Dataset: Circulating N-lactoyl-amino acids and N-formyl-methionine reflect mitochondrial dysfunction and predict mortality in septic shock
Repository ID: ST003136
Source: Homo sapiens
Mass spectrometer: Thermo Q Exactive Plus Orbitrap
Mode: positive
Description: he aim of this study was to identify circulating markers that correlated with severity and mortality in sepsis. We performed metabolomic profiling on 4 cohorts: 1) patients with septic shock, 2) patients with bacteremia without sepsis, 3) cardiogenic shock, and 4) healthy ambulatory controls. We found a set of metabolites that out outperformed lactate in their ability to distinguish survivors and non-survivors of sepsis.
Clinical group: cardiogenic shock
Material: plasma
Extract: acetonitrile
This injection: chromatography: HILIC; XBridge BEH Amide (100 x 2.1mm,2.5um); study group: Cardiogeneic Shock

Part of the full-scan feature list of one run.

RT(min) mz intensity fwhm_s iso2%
4.45 216.058 5.3e4 6 -
4.45 196.058 4.8e4 7 -
4.45 178.035 4.2e4 25 -
4.45 202.069 4.0e4 12 -
4.47 172.097 9.9e5 6 -
4.47 102.091 4.7e5 11 -
4.47 194.118 3.6e5 79 -
4.47 353.192 1.4e5 8 -
4.47 324.080 1.3e5 5 -
4.47 186.112 1.3e5 5 -
4.47 194.079 1.3e5 8 -
4.47 270.077 8.7e4 7 -
4.47 200.997 8.6e4 26 -
4.47 258.068 6.4e4 5 -
4.47 96.922 5.9e4 24 -
4.47 351.176 5.7e4 6 -
4.47 170.079 5.5e4 7 -
4.47 291.983 3.7e4 6 -
4.49 206.040 4.9e5 6 -
4.49 129.102 4.0e5 7 -
4.49 104.992 3.1e5 24 -
4.49 138.055 2.5e5 8 -
4.49 99.067 1.1e5 35 -
4.49 198.974 8.4e4 6 -
4.49 151.084 7.4e4 5 -
4.49 192.123 5.5e4 6 -
4.49 302.038 5.0e4 5 -
4.49 457.161 3.9e4 11 -
4.51 162.076 1.1e6 5 3
4.51 204.087 7.9e5 8 -
4.51 262.038 6.5e5 10 -
4.51 222.097 4.8e5 12 -
4.51 191.081 3.9e5 6 -
4.51 306.002 3.9e5 10 -
4.51 230.139 3.5e5 6 -
4.51 186.076 2.9e5 10 -
4.51 359.124 2.9e5 12 -
4.51 87.063 2.3e5 5 -
4.51 430.161 2.2e5 12 -
4.51 585.270 1.8e5 7 -
4.51 213.063 1.6e5 6 -
4.51 465.169 1.6e5 5 -
4.51 126.055 1.0e5 11 -
4.51 375.098 1.0e5 8 -
4.51 386.124 9.3e4 8 -
4.51 592.368 9.2e4 5 -
4.51 415.114 8.8e4 5 -
4.51 185.128 8.6e4 11 -
4.51 321.078 8.2e4 7 -
4.51 76.039 8.2e4 7 -
4.51 327.984 8.1e4 7 -
4.51 279.031 7.8e4 7 -
4.51 182.081 7.1e4 13 -
4.51 200.032 7.0e4 5 -
4.51 120.102 7.0e4 6 -
4.51 190.107 6.9e4 11 -
4.51 192.089 6.3e4 6 -
4.51 222.014 6.3e4 5 -
4.51 96.044 6.2e4 25 -
4.51 315.087 4.0e4 5 -
4.53 114.055 7.5e5 7 -
4.53 132.066 5.2e5 6 -
4.53 217.118 4.2e5 6 -
4.53 154.047 3.6e5 6 -
4.53 102.037 2.0e5 6 -
4.53 239.100 1.9e5 5 -
4.53 215.064 1.9e5 6 -
4.53 240.120 1.6e5 5 -
4.53 220.151 1.2e5 5 -
4.53 188.176 1.1e5 38 -
4.53 501.198 8.6e4 12 -
4.53 446.135 6.2e4 13 -
4.53 189.123 6.2e4 11 -
4.53 105.037 6.2e4 5 -
4.53 127.087 5.3e4 7 -
4.53 121.040 5.1e4 5 -
4.53 141.041 4.8e4 7 -
4.53 225.207 4.6e4 24 -
4.53 228.232 4.0e4 25 -
4.53 572.235 3.9e4 7 -
4.55 102.055 8.5e5 8 -
4.55 157.061 4.5e5 5 -
4.55 148.043 4.1e5 6 -
4.55 85.028 4.1e5 6 -
4.55 151.058 3.6e5 6 -
4.55 87.026 3.0e5 6 -
4.55 243.139 2.0e5 5 -
4.55 251.075 1.9e5 5 -
4.55 333.047 1.8e5 5 -
4.55 365.055 1.5e5 6 -
4.55 151.056 1.4e5 6 -
4.55 134.031 1.2e5 5 -
4.55 222.155 1.0e5 5 -
4.55 177.988 8.7e4 5 -
4.55 175.071 8.2e4 5 -
4.55 209.996 7.9e4 7 -
4.55 172.040 7.3e4 5 -
4.55 166.053 6.9e4 5 -
4.55 423.013 6.0e4 5 -
4.55 181.047 5.9e4 5 -
4.55 146.027 5.5e4 6 -
4.55 528.197 4.2e4 11 -
4.57 200.128 7.9e5 6 -
4.57 203.053 4.4e5 6 -
4.57 247.079 4.0e5 6 -
4.57 224.113 3.2e5 5 -
4.57 165.013 2.5e5 7 -
4.57 261.217 2.1e5 5 -
4.57 302.196 2.0e5 6 -
4.57 433.071 1.8e5 6 -
4.57 148.114 1.7e5 7 -
4.57 251.981 1.3e5 7 -
4.57 263.055 8.8e4 11 -
4.57 188.035 6.9e4 5 -
4.59 133.036 7.3e4 8 -
4.61 239.091 8.5e5 6 -
4.61 301.066 4.0e5 5 -
4.61 196.985 2.2e5 8 -
4.63 299.137 1.2e6 6 -
4.63 128.953 7.6e5 6 -
4.63 273.121 5.8e5 6 -
4.63 260.149 5.1e5 6 -
4.63 275.196 4.5e5 6 -
4.63 328.139 1.9e5 8 -
4.63 248.199 1.4e5 7 -
4.65 182.058 1.1e6 8 -
4.65 325.152 4.8e5 5 -
4.65 262.178 2.6e5 6 -
4.65 317.207 1.7e5 10 -
4.65 118.788 1.1e5 6 -
4.65 117.390 9.6e4 10 -
4.67 102.055 3.4e5 6 -
4.67 343.222 2.4e5 7 -
4.69 144.111 1.1e6 7 -
4.69 118.093 7.3e5 7 -
4.69 152.068 4.8e5 6 -
4.69 110.071 2.9e5 17 -
4.69 200.041 2.2e5 5 -
4.69 70.065 9.8e4 6 -
4.71 144.082 5.5e5 10 -
4.71 118.071 3.7e5 11 -
4.71 118.096 2.0e5 11 -
4.71 82.065 6.0e4 7 -
4.73 98.096 8.1e5 7 -
4.73 433.031 7.2e5 8 -
4.73 178.086 7.2e5 6 -
4.73 177.134 5.4e5 6 -
4.73 203.150 4.7e5 7 -
4.73 243.984 3.6e5 8 -
4.73 104.142 2.3e5 14 -
4.73 449.005 1.8e5 8 -
4.75 228.010 8.4e5 8 -
4.75 427.023 7.5e5 8 -
4.75 799.109 6.2e5 7 -
4.75 638.052 1.7e5 7 -
4.75 616.071 1.4e5 7 -
4.75 350.121 1.2e5 15 -
4.75 258.109 1.1e5 6 -
4.75 815.082 1.1e5 6 -
4.75 188.071 1.0e5 9 -
4.75 126.066 1.0e5 12 -
4.75 223.055 9.6e4 5 -
4.77 95.049 1.0e6 6 -
4.77 122.081 9.2e5 6 -
4.77 119.084 4.1e5 6 -
4.77 277.212 4.0e5 6 -
4.77 380.095 3.3e5 6 -
4.77 118.123 2.5e5 9 -
4.77 251.196 1.8e5 7 -
4.77 103.054 1.8e5 8 -
4.77 206.028 1.7e5 6 -
4.77 539.187 1.3e5 6 -
4.77 185.005 1.2e5 6 -
4.77 594.088 9.8e4 5 -
4.79 307.026 5.9e5 8 -
4.79 118.065 5.7e5 7 -
4.79 226.045 5.2e5 8 -
4.79 121.065 4.2e5 7 -
4.79 183.078 3.7e5 7 -
4.79 348.069 2.5e5 7 -
4.79 107.049 2.4e5 7 -
4.79 148.114 2.1e5 7 -
4.79 137.060 1.9e5 7 -
4.79 201.160 1.8e5 6 -
4.79 843.074 1.7e5 6 -
4.79 363.155 1.7e5 5 -
4.79 220.037 1.5e5 7 -
4.79 134.060 1.5e5 7 -
4.79 306.030 1.5e5 8 -
4.79 385.070 1.3e5 5 -
4.79 190.026 1.2e5 5 -
4.79 323.000 1.0e5 7 -
4.79 141.041 8.8e4 11 -
4.79 124.039 7.4e4 13 -
4.79 245.082 6.9e4 7 -
4.79 73.076 6.6e4 14 -
4.79 101.071 6.5e4 20 -
4.79 128.107 6.2e4 13 -
4.81 391.102 8.1e5 6 -
4.81 245.948 4.9e5 5 -
